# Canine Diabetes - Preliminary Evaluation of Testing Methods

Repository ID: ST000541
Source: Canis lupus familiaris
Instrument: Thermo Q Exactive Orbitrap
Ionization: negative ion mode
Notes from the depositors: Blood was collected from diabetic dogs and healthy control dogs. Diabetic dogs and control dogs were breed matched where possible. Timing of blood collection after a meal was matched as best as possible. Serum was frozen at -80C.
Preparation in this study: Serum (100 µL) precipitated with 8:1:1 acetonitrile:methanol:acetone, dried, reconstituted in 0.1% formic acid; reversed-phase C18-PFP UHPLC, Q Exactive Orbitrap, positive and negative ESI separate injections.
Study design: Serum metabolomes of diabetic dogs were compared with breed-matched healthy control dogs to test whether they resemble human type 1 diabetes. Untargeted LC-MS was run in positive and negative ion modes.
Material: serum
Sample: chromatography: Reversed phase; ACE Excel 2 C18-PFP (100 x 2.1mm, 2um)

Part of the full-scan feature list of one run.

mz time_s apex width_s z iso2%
186.0771 411 1.1e5 5 - -
187.0142 411 1.5e5 5 - -
127.0150 411 1.4e5 251 - -
115.0764 411 7.9e4 5 - -
131.0713 412 4.6e5 5 - -
159.0663 412 9.1e4 6 - -
227.9972 412 8.1e4 2 - -
259.0134 412 2.2e5 5 1 -
230.9968 412 1.1e5 3 - -
288.0183 412 2.0e5 4 1 -
176.0644 412 1.8e5 5 1 -
265.0304 412 1.0e5 4 - -
219.0876 413 8.8e4 5 - -
141.0306 413 2.9e5 89 - -
125.0357 413 2.1e5 100 1 -
111.0199 413 1.9e5 97 - -
219.0774 413 1.9e5 3 1 -
470.1515 413 1.5e5 2 1 -
448.1437 413 1.1e5 2 1 -
131.0597 413 7.3e4 5 - -
249.0627 413 3.6e5 2 1 -
233.0120 413 1.7e5 2 - -
290.0341 413 8.0e4 2 - -
137.0356 413 1.6e5 91 - -
123.0201 414 1.3e5 82 - -
143.0461 414 8.0e4 82 - -
193.0539 415 1.0e5 2 - -
127.0402 415 1.5e5 3 - -
113.0355 416 2.3e5 95 - -
89.0239 416 2.5e5 28 - -
303.0719 416 1.0e5 2 - -
181.0506 417 2.5e5 2 - -
176.0387 417 1.3e5 3 - -
96.0088 417 1.0e5 30 - -
174.0560 417 2.6e5 3 - -
229.1192 418 3.3e5 2 1 -
92.0250 418 1.9e5 21 1 -
309.1087 418 1.7e5 2 1 -
308.1171 418 1.0e5 2 - -
107.0249 419 1.7e5 86 - -
303.0718 419 1.3e5 2 1 -
158.0822 420 6.0e5 2 1 -
284.0599 421 1.4e5 2 1 -
310.1156 422 1.1e5 1 - -
213.0380 423 1.3e5 2 - -
229.0028 423 1.2e5 2 - -
167.0325 423 2.2e5 2 - -
127.0513 423 9.4e4 86 - -
276.0487 425 2.1e5 2 1 -
275.0885 425 1.3e5 2 - -
226.0696 426 3.0e5 2 1 -
116.0716 426 1.6e5 2 - -
288.0398 426 7.7e4 2 - -
227.1037 427 1.7e5 2 1 -
238.0178 427 8.4e4 2 - -
233.0123 427 4.2e5 3 1 4
185.0454 427 8.9e4 2 - -
130.0873 428 1.3e5 4 - -
95.0247 428 7.5e4 90 - -
284.0346 428 1.3e5 2 1 -
176.0749 428 2.8e5 2 1 5
245.1140 428 1.2e5 2 1 -
165.0226 429 2.3e5 4 1 -
259.1297 430 4.3e5 2 1 -
308.1171 430 9.9e4 2 1 -
165.0303 430 1.1e5 2 - -
204.9809 430 1.0e5 3 - -
253.1192 430 5.9e5 2 1 -
254.0127 431 1.3e5 2 1 -
302.0678 431 1.1e5 3 1 -
233.0123 432 6.3e5 3 1 4
229.1555 432 1.7e5 2 1 -
278.0702 433 1.9e5 2 1 -
219.0872 434 4.2e5 2 1 -
92.0249 434 1.4e5 1 - -
79.9565 434 7.9e4 1 - -
141.0557 434 5.6e5 2 1 -
313.0564 434 2.6e5 2 1 -
274.9762 434 1.7e5 2 1 36
346.9753 434 1.6e5 2 1 -
328.9946 434 1.5e5 2 1 -
261.0073 434 1.4e5 3 1 -
137.0600 434 1.3e5 2 - -
352.9922 434 1.3e5 2 - -
79.9566 435 7.2e4 2 - -
92.0250 435 1.5e5 14 - -
144.0666 435 1.3e5 4 - -
114.9362 435 9.3e4 9 - -
125.8999 435 1.6e5 14 - -
123.9021 435 2.4e5 15 - -
180.9235 435 7.5e4 7 - -
223.7980 435 7.4e4 6 - -
383.1205 436 9.0e4 2 1 -
190.0543 436 4.8e5 2 1 4
136.8628 436 5.1e5 7 - -
324.0723 437 1.6e5 2 1 -
171.0122 437 7.7e4 3 - -
230.9966 437 1.2e5 3 - -
280.0858 438 7.4e4 2 1 -
130.0873 438 2.0e5 2 - -
242.1397 438 7.5e4 2 - -
99.0449 439 1.6e5 2 - -
187.0611 439 1.3e5 2 - -
143.0712 439 1.3e5 2 - -
143.0349 439 1.1e5 2 - -
92.0066 439 2.1e5 13 - -
79.9564 439 1.2e5 1 - -
238.0180 440 1.3e5 2 - -
281.1117 440 2.4e5 2 1 -
433.1284 440 1.1e5 2 1 -
128.0353 440 1.1e5 4 - -
349.1251 440 9.6e4 2 - -
155.0462 440 8.1e4 75 - -
216.9811 441 4.3e5 3 1 -
308.9661 441 2.5e5 8 - -
173.2333 441 8.4e4 1 - -
230.9494 441 3.8e5 5 1 -
197.8078 441 1.1e5 3 - -
346.9388 442 7.2e4 4 - -
284.9684 442 3.8e5 5 - -
252.9477 442 1.7e5 3 - -
158.8463 442 9.7e4 4 - -
430.9429 442 8.6e4 4 1 -
318.9212 442 8.4e4 5 - -
234.9910 442 7.8e4 4 - -
79.9565 442 3.7e5 3 - -
392.0477 442 3.3e5 3 1 10
98.0245 442 1.8e5 43 - -
346.9897 442 1.7e5 3 1 -
172.7511 442 1.0e5 4 - -
180.0414 442 8.7e4 70 - -
173.2283 442 1.7e5 1 - -
232.9464 442 1.6e5 6 - -
370.9370 442 1.5e5 5 - -
125.0244 442 1.2e5 2 - -
195.8103 442 9.9e4 3 - -
292.9205 442 9.9e4 6 - -
79.9565 443 3.4e5 3 - -
188.9863 443 1.6e5 6 - -
164.0718 443 1.2e5 2 - -
324.0722 443 2.2e5 2 1 -
370.9664 443 1.4e5 4 1 -
211.0609 444 1.2e5 2 - -
325.0360 444 1.5e5 5 1 -
230.0493 444 7.6e4 2 - -
365.1355 445 8.6e4 2 - -
274.1447 445 8.3e4 2 1 -
176.0643 445 1.4e5 6 - -
306.0051 445 1.2e5 2 1 -
164.9476 445 1.1e5 2 - -
190.0543 446 3.4e5 2 1 6
281.1004 446 8.7e4 3 1 -
217.0175 446 1.6e5 4 1 -
230.9964 446 7.4e4 3 - -
113.0607 446 7.2e4 6 - -
259.0133 446 3.8e5 4 1 -
332.1501 446 2.6e5 2 1 -
187.0143 446 2.3e5 5 - -
202.0872 446 1.9e5 2 1 -
246.0769 446 1.9e5 2 1 -
110.0247 446 1.4e5 8 - -
186.0773 446 1.2e5 6 - -
327.0007 446 9.2e4 5 - -
265.0304 446 1.2e5 5 - -
189.0112 447 7.6e4 4 - -
151.0400 447 2.5e5 3 - -
305.9631 447 1.8e5 2 1 -
203.9969 448 7.3e4 3 - -
221.0930 448 8.9e4 2 1 -
299.0705 448 3.6e5 2 1 -
204.0300 448 2.6e5 2 1 -
249.0379 449 2.8e5 2 1 -
239.0093 449 7.3e4 2 - -
202.1084 449 1.3e5 2 1 -
310.9309 449 9.1e4 10 - -
242.9433 450 4.4e5 78 1 -
190.9284 450 4.4e5 79 1 -
164.9569 450 1.1e5 89 - -
172.9409 450 8.0e4 10 - -
227.1037 451 6.0e5 2 1 -
158.9786 451 1.5e5 78 - -
363.0832 451 7.7e4 2 - -
242.0496 451 2.4e5 2 1 5
216.0665 451 1.5e5 2 1 -
262.0718 451 8.8e4 2 1 -
411.1267 451 8.7e4 2 1 -
172.0769 451 8.7e4 2 - -
230.9967 452 3.9e5 3 1 4
208.0615 452 3.1e5 2 1 -
89.0240 452 2.5e5 10 - -
181.0506 452 3.5e5 2 - -
275.1152 452 8.2e4 2 - -
166.9243 452 1.8e5 76 - -
234.9739 452 1.5e5 3 1 11
146.9386 453 2.9e5 78 - -
248.9603 453 1.3e5 10 - -
304.9139 453 1.2e5 11 - -
232.9144 453 8.7e4 10 - -
180.8996 453 8.4e4 78 - -
245.9898 453 5.6e5 3 - -
